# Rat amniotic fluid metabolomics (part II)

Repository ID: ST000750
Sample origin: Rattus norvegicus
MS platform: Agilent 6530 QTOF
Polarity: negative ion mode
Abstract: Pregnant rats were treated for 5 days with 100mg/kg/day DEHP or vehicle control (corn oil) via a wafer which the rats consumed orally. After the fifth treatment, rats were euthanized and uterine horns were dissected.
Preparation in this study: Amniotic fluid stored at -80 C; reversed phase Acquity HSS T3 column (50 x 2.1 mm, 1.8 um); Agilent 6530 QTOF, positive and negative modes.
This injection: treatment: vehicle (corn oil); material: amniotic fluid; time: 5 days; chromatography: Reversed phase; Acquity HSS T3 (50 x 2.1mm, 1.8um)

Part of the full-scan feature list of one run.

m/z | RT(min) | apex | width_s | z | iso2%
260.907 | 22.04 | 1.0e3 | 6 | - | -
365.231 | 22.05 | 1.6e3 | 6 | - | -
211.917 | 22.05 | 1.2e3 | 13 | - | -
694.289 | 22.06 | 4.8e3 | 3 | 1 | -
636.260 | 22.06 | 4.8e3 | 7 | 1 | 17
622.292 | 22.06 | 3.5e3 | 2 | 1 | -
269.212 | 22.06 | 3.2e3 | 4 | 1 | -
700.305 | 22.06 | 2.3e3 | 3 | - | -
762.276 | 22.06 | 2.3e3 | 3 | 1 | -
278.175 | 22.06 | 2.1e3 | 7 | - | -
684.261 | 22.06 | 1.5e3 | 7 | - | -
365.236 | 22.06 | 1.4e3 | 7 | - | -
382.262 | 22.06 | 1.3e3 | 11 | - | -
213.185 | 22.06 | 1.3e3 | 3 | - | -
690.277 | 22.06 | 1.2e3 | 2 | - | -
830.264 | 22.06 | 1.2e3 | 2 | - | -
650.277 | 22.07 | 4.7e3 | 4 | 1 | 16
646.290 | 22.07 | 3.4e3 | 7 | 1 | 49
504.308 | 22.07 | 3.2e3 | 4 | 1 | -
786.275 | 22.07 | 2.2e3 | 7 | - | -
426.169 | 22.07 | 1.2e3 | 4 | - | -
736.259 | 22.07 | 1.2e3 | 6 | - | -
398.288 | 22.07 | 1.1e3 | 3 | - | -
712.259 | 22.07 | 9.9e2 | 3 | - | -
680.317 | 22.08 | 2.4e3 | 6 | 1 | -
382.183 | 22.08 | 2.3e3 | 4 | - | -
585.344 | 22.08 | 2.1e3 | 3 | - | -
818.592 | 22.08 | 1.9e3 | 4 | 1 | -
498.353 | 22.08 | 1.7e3 | 3 | - | -
405.266 | 22.08 | 1.1e3 | 7 | - | -
426.175 | 22.08 | 1.1e3 | 4 | - | -
363.255 | 22.08 | 1.1e3 | 9 | - | -
225.062 | 22.08 | 1.0e3 | 9 | - | -
528.309 | 22.09 | 5.8e3 | 5 | 1 | -
842.591 | 22.09 | 3.9e3 | 4 | 1 | 17
386.197 | 22.09 | 2.8e3 | 3 | - | -
393.286 | 22.09 | 1.7e3 | 7 | - | -
447.199 | 22.09 | 1.1e3 | 6 | - | -
403.215 | 22.09 | 1.4e3 | 4 | - | -
977.562 | 22.11 | 1.9e3 | 3 | 1 | -
544.269 | 22.11 | 1.5e3 | 4 | - | -
607.203 | 22.11 | 1.2e3 | 2 | - | -
250.189 | 22.11 | 1.2e3 | 4 | - | -
339.250 | 22.11 | 1.2e3 | 3 | - | -
624.205 | 22.12 | 5.9e3 | 3 | 1 | -
600.206 | 22.12 | 4.9e3 | 4 | 1 | -
273.186 | 22.12 | 2.8e3 | 3 | - | -
295.226 | 22.12 | 1.3e3 | 4 | - | -
333.219 | 22.12 | 1.2e3 | 9 | - | -
584.230 | 22.12 | 1.2e3 | 3 | - | -
509.333 | 22.12 | 1.0e3 | 4 | - | -
335.234 | 22.13 | 4.7e3 | 5 | 1 | 35
654.236 | 22.13 | 3.0e3 | 4 | 1 | -
630.237 | 22.13 | 2.2e3 | 4 | 1 | -
558.242 | 22.13 | 1.6e3 | 6 | - | -
333.223 | 22.13 | 1.6e3 | 4 | - | -
971.607 | 22.13 | 1.4e3 | 3 | 1 | -
722.225 | 22.13 | 1.3e3 | 4 | - | -
428.186 | 22.13 | 1.1e3 | 5 | - | -
249.186 | 22.14 | 5.4e3 | 5 | - | -
626.272 | 22.14 | 3.6e3 | 4 | 1 | -
670.289 | 22.14 | 3.3e3 | 4 | 1 | -
443.244 | 22.14 | 3.0e3 | 3 | - | -
445.258 | 22.14 | 2.3e3 | 4 | - | -
480.313 | 22.14 | 1.7e3 | 4 | - | -
413.262 | 22.14 | 1.2e3 | 3 | - | -
688.256 | 22.14 | 1.0e3 | 8 | - | -
794.589 | 22.14 | 1.5e3 | 4 | - | -
728.241 | 22.14 | 1.3e3 | 4 | 1 | -
215.033 | 22.14 | 1.2e3 | 4 | - | -
576.329 | 22.14 | 1.2e3 | 4 | 1 | -
615.342 | 22.14 | 1.2e3 | 6 | - | -
598.291 | 22.15 | 2.2e3 | 4 | - | -
160.842 | 22.16 | 1.8e3 | 7 | - | -
213.186 | 22.16 | 1.4e3 | 4 | - | -
153.869 | 22.16 | 1.3e3 | 8 | - | -
429.221 | 22.16 | 1.1e3 | 4 | - | -
257.211 | 22.16 | 9.9e2 | 3 | - | -
117.929 | 22.17 | 3.4e3 | 32 | - | -
233.862 | 22.17 | 1.5e3 | 6 | - | -
309.175 | 22.17 | 1.4e3 | 22 | - | -
205.841 | 22.18 | 2.2e3 | 6 | - | -
347.258 | 22.18 | 1.5e3 | 2 | - | -
190.926 | 22.18 | 1.1e3 | 6 | - | -
304.913 | 22.19 | 2.1e3 | 6 | - | -
494.108 | 22.19 | 1.3e3 | 5 | 1 | -
203.885 | 22.19 | 1.1e3 | 6 | - | -
279.867 | 22.19 | 1.0e3 | 5 | - | -
180.972 | 22.19 | 1.4e3 | 7 | - | -
440.889 | 22.19 | 1.2e3 | 4 | - | -
135.898 | 22.19 | 1.2e3 | 7 | - | -
658.332 | 22.19 | 1.2e3 | 3 | 1 | -
242.943 | 22.20 | 5.2e3 | 6 | - | -
166.923 | 22.20 | 1.7e3 | 5 | - | -
378.917 | 22.20 | 1.7e3 | 6 | - | -
502.149 | 22.20 | 1.6e3 | 7 | - | -
372.900 | 22.20 | 1.5e3 | 5 | - | -
232.915 | 22.20 | 1.4e3 | 5 | - | -
279.164 | 22.20 | 1.1e3 | 26 | - | -
224.061 | 22.20 | 1.1e3 | 5 | - | -
215.870 | 22.20 | 1.0e3 | 4 | - | -
503.299 | 22.20 | 1.0e3 | 4 | - | -
162.839 | 22.21 | 2.4e3 | 6 | - | -
310.930 | 22.21 | 2.1e3 | 6 | - | -
201.889 | 22.21 | 1.8e3 | 6 | - | -
207.836 | 22.21 | 1.8e3 | 6 | - | -
140.986 | 22.21 | 1.2e3 | 8 | - | -
260.908 | 22.21 | 1.2e3 | 5 | - | -
184.910 | 22.21 | 1.1e3 | 4 | - | -
511.275 | 22.21 | 1.0e3 | 5 | - | -
300.903 | 22.21 | 9.7e2 | 5 | - | -
163.897 | 22.22 | 4.7e3 | 19 | - | -
164.926 | 22.22 | 4.0e3 | 6 | - | -
516.155 | 22.22 | 1.5e3 | 5 | - | -
492.115 | 22.22 | 1.4e3 | 6 | - | -
363.250 | 22.22 | 1.1e3 | 6 | - | -
172.869 | 22.22 | 1.0e3 | 7 | - | -
518.151 | 22.22 | 9.7e2 | 5 | - | -
682.328 | 22.23 | 9.7e2 | 2 | - | -
361.203 | 22.24 | 4.5e3 | 6 | 1 | -
738.275 | 22.24 | 4.4e3 | 6 | - | -
806.262 | 22.24 | 2.6e3 | 6 | - | -
604.316 | 22.24 | 2.1e3 | 2 | 1 | -
666.277 | 22.24 | 2.1e3 | 7 | - | -
728.247 | 22.24 | 1.6e3 | 8 | - | -
211.917 | 22.24 | 1.1e3 | 8 | - | -
89.024 | 22.24 | 1.4e3 | 5 | - | -
155.002 | 22.24 | 1.1e3 | 27 | - | -
469.266 | 22.24 | 1.0e3 | 5 | - | -
393.285 | 22.25 | 3.3e3 | 8 | - | -
159.946 | 22.25 | 3.1e3 | 12 | - | -
179.056 | 22.25 | 2.3e3 | 6 | - | -
537.083 | 22.25 | 1.7e3 | 4 | 1 | -
225.062 | 22.25 | 1.4e3 | 6 | - | -
421.295 | 22.25 | 1.2e3 | 3 | - | -
85.947 | 22.25 | 1.1e3 | 15 | - | -
584.352 | 22.25 | 1.0e3 | 4 | - | -
585.346 | 22.25 | 9.8e2 | 4 | - | -
299.253 | 22.26 | 5.6e3 | 4 | - | -
400.214 | 22.26 | 5.6e3 | 3 | 1 | -
393.288 | 22.26 | 3.5e3 | 5 | - | -
688.261 | 22.26 | 2.3e3 | 5 | 1 | 46
339.218 | 22.26 | 2.0e3 | 2 | - | -
597.421 | 22.26 | 1.1e3 | 2 | - | -
766.559 | 22.26 | 1.1e3 | 3 | - | -
375.258 | 22.26 | 1.1e3 | 7 | - | -
301.182 | 22.26 | 1.0e3 | 3 | - | -
520.267 | 22.27 | 3.4e3 | 4 | 1 | -
115.955 | 22.27 | 2.6e3 | 12 | - | -
552.203 | 22.27 | 1.7e3 | 3 | - | -
377.445 | 22.27 | 1.6e3 | 8 | - | -
255.234 | 22.27 | 1.3e3 | 6 | - | -
317.177 | 22.27 | 1.2e3 | 3 | - | -
973.625 | 22.28 | 3.3e3 | 3 | 1 | 23
295.226 | 22.28 | 1.5e3 | 4 | - | -
694.266 | 22.28 | 1.1e3 | 5 | - | -
634.335 | 22.29 | 2.9e3 | 3 | - | -
450.268 | 22.29 | 2.5e3 | 4 | - | -
744.290 | 22.29 | 1.9e3 | 6 | - | -
546.281 | 22.29 | 1.5e3 | 3 | - | -
739.279 | 22.29 | 1.5e3 | 6 | - | -
652.292 | 22.29 | 1.2e3 | 3 | - | -
638.279 | 22.29 | 1.2e3 | 3 | 1 | -
624.296 | 22.29 | 1.1e3 | 3 | 1 | -
997.626 | 22.29 | 2.2e3 | 3 | 1 | -
413.242 | 22.29 | 1.9e3 | 5 | - | -
384.256 | 22.29 | 1.2e3 | 7 | - | -
512.194 | 22.29 | 1.2e3 | 10 | - | -
796.234 | 22.29 | 1.0e3 | 6 | - | -
680.242 | 22.29 | 1.0e3 | 8 | - | -
583.318 | 22.29 | 1.0e3 | 3 | - | -
119.908 | 22.30 | 4.4e3 | 10 | - | -
251.201 | 22.30 | 2.2e3 | 3 | - | -
162.838 | 22.30 | 1.9e3 | 6 | - | -
570.284 | 22.30 | 1.3e3 | 4 | - | -
342.265 | 22.30 | 1.3e3 | 3 | - | -
172.869 | 22.30 | 1.1e3 | 10 | - | -
488.247 | 22.31 | 5.0e3 | 3 | 1 | -
345.244 | 22.31 | 3.1e3 | 3 | - | -
160.842 | 22.31 | 1.9e3 | 6 | - | -
662.268 | 22.31 | 1.9e3 | 6 | - | -
203.886 | 22.31 | 1.3e3 | 8 | - | -
726.321 | 22.31 | 1.2e3 | 3 | - | -
233.861 | 22.31 | 1.1e3 | 4 | - | -
670.389 | 22.32 | 3.2e3 | 3 | - | -
201.890 | 22.32 | 1.6e3 | 5 | - | -
506.131 | 22.32 | 1.4e3 | 5 | 1 | 71
198.931 | 22.32 | 1.3e3 | 5 | - | -
279.161 | 22.32 | 1.1e3 | 9 | - | -
162.933 | 22.32 | 1.0e3 | 6 | - | -
304.915 | 22.33 | 1.9e3 | 6 | - | -
504.144 | 22.33 | 1.7e3 | 10 | 1 | 69
700.289 | 22.33 | 1.4e3 | 3 | - | -
153.869 | 22.33 | 1.4e3 | 6 | - | -
242.943 | 22.34 | 5.1e3 | 6 | - | -
594.282 | 22.34 | 4.8e3 | 3 | 1 | -
682.334 | 22.34 | 4.2e3 | 3 | 1 | -
299.258 | 22.34 | 3.8e3 | 5 | - | -
164.926 | 22.34 | 2.9e3 | 5 | - | -
205.841 | 22.34 | 1.7e3 | 5 | - | -
